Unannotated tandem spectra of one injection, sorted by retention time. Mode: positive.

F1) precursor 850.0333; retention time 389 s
strong (>30%): 807.949 808.022
medium (5-30%): 160.972 230.912 232.920 237.909 246.908 247.005 304.997 338.054 339.119 371.093 388.017 436.097 440.826 462.934 497.995 505.962 524.417 538.105 548.056 557.514 579.057 655.982 808.783 809.775 809.933 809.986

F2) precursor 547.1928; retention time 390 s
strong (>30%): 337.103
medium (5-30%): 233.051 233.079 338.103
weak (<5%): 115.953 231.089 234.068 239.040 299.064 335.176 337.007 338.899 339.126 339.844 340.138 342.297 366.085 477.137 526.958

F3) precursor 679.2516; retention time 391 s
strong (>30%): 337.103 365.134
medium (5-30%): 338.110 366.133
weak (<5%): 233.077 243.104 336.995 337.033 337.896 338.053 339.100 365.015 366.028 367.157

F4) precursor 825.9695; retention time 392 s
strong (>30%): 337.112 825.972
medium (5-30%): 180.091 233.074 265.902 287.888 336.955 337.021 337.840 337.900 358.894 360.885 365.155 366.149 433.001 447.929 449.911 467.916 507.942 559.872 611.390 616.013 616.313 653.046 672.325 693.909 695.896 822.025

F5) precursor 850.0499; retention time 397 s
strong (>30%): 807.997 850.046
medium (5-30%): 206.934 220.056 238.963 245.948 308.064 337.091 365.148 366.136 407.027 420.347 481.306 543.956 553.954 555.062 560.162 675.919 675.985 678.925 696.969 807.687 807.930 808.954 808.990 809.047 848.025 848.085

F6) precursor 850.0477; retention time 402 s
strong (>30%): 807.919 808.014
medium (5-30%): 225.928 233.062 235.966 245.945 247.008 252.966 276.974 295.075 317.923 337.100 349.164 357.231 367.928 504.839 535.829 537.019 563.968 568.995 574.379 675.981 676.962 804.030 808.883 808.958 809.017 809.985

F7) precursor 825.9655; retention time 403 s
strong (>30%): 245.893 248.857 263.844 271.887 315.150 337.110 373.089 459.955 515.222 645.915 821.937
medium (5-30%): 247.880 253.985 321.933 335.924 337.031 337.911 339.027 368.127 371.069 469.934 481.256 509.028 677.911 711.953 746.991 753.246

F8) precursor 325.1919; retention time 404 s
strong (>30%): 325.192
medium (5-30%): 105.029 113.135 115.000 265.263 288.001
weak (<5%): 267.057 322.810

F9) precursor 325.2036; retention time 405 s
strong (>30%): 111.073 215.028 238.032 265.103 285.068 303.297 323.060 323.144
medium (5-30%): 303.114

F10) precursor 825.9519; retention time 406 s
strong (>30%): 259.063 263.920 268.884 297.781 309.886 317.886 319.881 321.920 335.902 337.092 337.872 349.908 360.889 416.258 426.862 431.904 446.936 462.016 462.323 464.123 470.900 508.959 581.945 659.998 690.005 693.945 806.067 823.025

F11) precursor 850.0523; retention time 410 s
strong (>30%): 807.985 850.048
medium (5-30%): 176.823 238.909 269.934 299.925 337.024 337.096 339.922 346.008 365.150 380.027 409.942 415.003 416.046 451.935 452.921 506.980 531.995 534.024 654.955 655.967 675.973 694.012 807.687 807.873 809.011 847.952

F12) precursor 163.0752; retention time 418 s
strong (>30%): 163.074
medium (5-30%): 105.025

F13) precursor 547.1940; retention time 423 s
strong (>30%): 337.106
medium (5-30%): 233.027 233.079 337.044 338.074 338.107 339.097 340.083 544.988
weak (<5%): 116.074 228.997 321.204 336.966 337.199 347.940 353.991 365.125 393.003 422.155 487.280

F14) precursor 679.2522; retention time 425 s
strong (>30%): 337.102 365.134
medium (5-30%): 338.106 365.058 366.136
weak (<5%): 239.947 339.097 365.195 367.090 367.109 367.143

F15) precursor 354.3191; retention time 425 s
strong (>30%): 222.048 223.060 313.301 331.302 354.324
medium (5-30%): 147.083 224.943 226.949 286.993 315.284 316.076 331.206 331.347 332.287 333.271 349.325

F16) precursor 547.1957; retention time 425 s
strong (>30%): 337.105
medium (5-30%): 231.070 233.082 337.042 338.071 338.105
weak (<5%): 117.064 225.111 245.925 267.069 273.082 337.013 337.419 338.035 347.096 437.077 450.129 468.119 489.310 512.106

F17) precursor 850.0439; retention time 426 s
strong (>30%): 337.098 807.969
medium (5-30%): 123.080 233.227 273.921 299.939 307.967 337.026 351.002 359.962 365.085 366.132 421.046 456.061 479.028 481.010 481.962 523.950 535.241 580.987 635.973 656.003 776.953 790.982 800.866 808.991 812.040 822.855

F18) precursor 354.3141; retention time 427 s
strong (>30%): 95.004 99.064 331.307 332.299 338.340
medium (5-30%): 117.058 129.078 190.910 279.126 283.028 313.272 313.308 314.287 329.281 332.246 332.268 336.295 338.284 349.266

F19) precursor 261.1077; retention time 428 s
strong (>30%): 261.110
medium (5-30%): 165.148

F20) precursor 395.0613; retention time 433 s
strong (>30%): 337.094
medium (5-30%): 311.159 336.990 337.048 338.117 373.105 377.304 379.318 393.281 393.316
weak (<5%): 341.876

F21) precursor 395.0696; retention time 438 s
strong (>30%): 337.099
medium (5-30%): 82.955 85.103 135.124 337.952 338.058 338.093 338.130 339.117 341.208 347.176 373.217 377.333
weak (<5%): 301.191

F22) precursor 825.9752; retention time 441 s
strong (>30%): 337.092 825.967
medium (5-30%): 217.089 245.867 268.928 276.932 315.898 336.983 338.048 338.080 347.975 357.905 365.100 365.131 376.918 418.194 449.087 449.885 469.037 508.779 511.057 579.924 581.933 599.204 693.938 695.941 819.870 823.012

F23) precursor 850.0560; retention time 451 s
strong (>30%): 337.101 675.980 808.000
medium (5-30%): 237.927 299.921 319.939 340.885 365.144 429.019 449.005 471.955 501.005 504.941 523.872 536.122 555.034 563.355 564.989 583.966 676.946 694.957 790.002 807.880 848.180
weak (<5%): 677.988

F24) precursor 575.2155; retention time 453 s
strong (>30%): 261.104 337.106 365.134 366.144
medium (5-30%): 167.065 233.068 261.312 262.087 335.910 336.907 337.912 338.115 339.094 364.974 365.076 401.096 416.002 437.031 542.194
weak (<5%): 89.891 337.861 440.428

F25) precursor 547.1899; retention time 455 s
strong (>30%): 233.077 337.095 338.100
medium (5-30%): 193.001 232.997 234.084 263.043 336.132 339.121 365.140
weak (<5%): 337.732 338.765 434.279 545.335

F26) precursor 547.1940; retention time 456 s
strong (>30%): 233.073 337.101
medium (5-30%): 140.900 305.094 335.193 337.054 338.110 339.098 354.995 545.283
weak (<5%): 235.091 513.128

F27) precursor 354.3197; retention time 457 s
strong (>30%): 331.210 331.303 332.299 354.317
medium (5-30%): 159.102 195.205 229.167 313.254 313.291 314.283 331.373 333.276 349.321 352.192
weak (<5%): 132.086 275.282 331.397

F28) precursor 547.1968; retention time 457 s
strong (>30%): 337.099
medium (5-30%): 233.019 233.048 233.081 338.026 338.080 338.119 339.119 367.272 521.246
weak (<5%): 353.176

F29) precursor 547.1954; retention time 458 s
strong (>30%): 337.103
medium (5-30%): 233.081 234.072 315.193 329.044 336.994 337.064 337.160 338.082 338.119 339.071 366.114 486.995 532.493
weak (<5%): 337.204 338.015 339.173

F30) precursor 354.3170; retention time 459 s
strong (>30%): 331.301 332.309 354.319
medium (5-30%): 113.080 139.074 161.104 168.107 172.995 174.131 177.089 182.193 222.057 257.248 271.247 289.254 294.940 295.248 312.004 313.288 331.243 349.298 351.259 352.339
weak (<5%): 114.879 148.052 221.077

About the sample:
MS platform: maXis
Method: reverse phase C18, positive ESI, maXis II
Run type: blank
Dataset: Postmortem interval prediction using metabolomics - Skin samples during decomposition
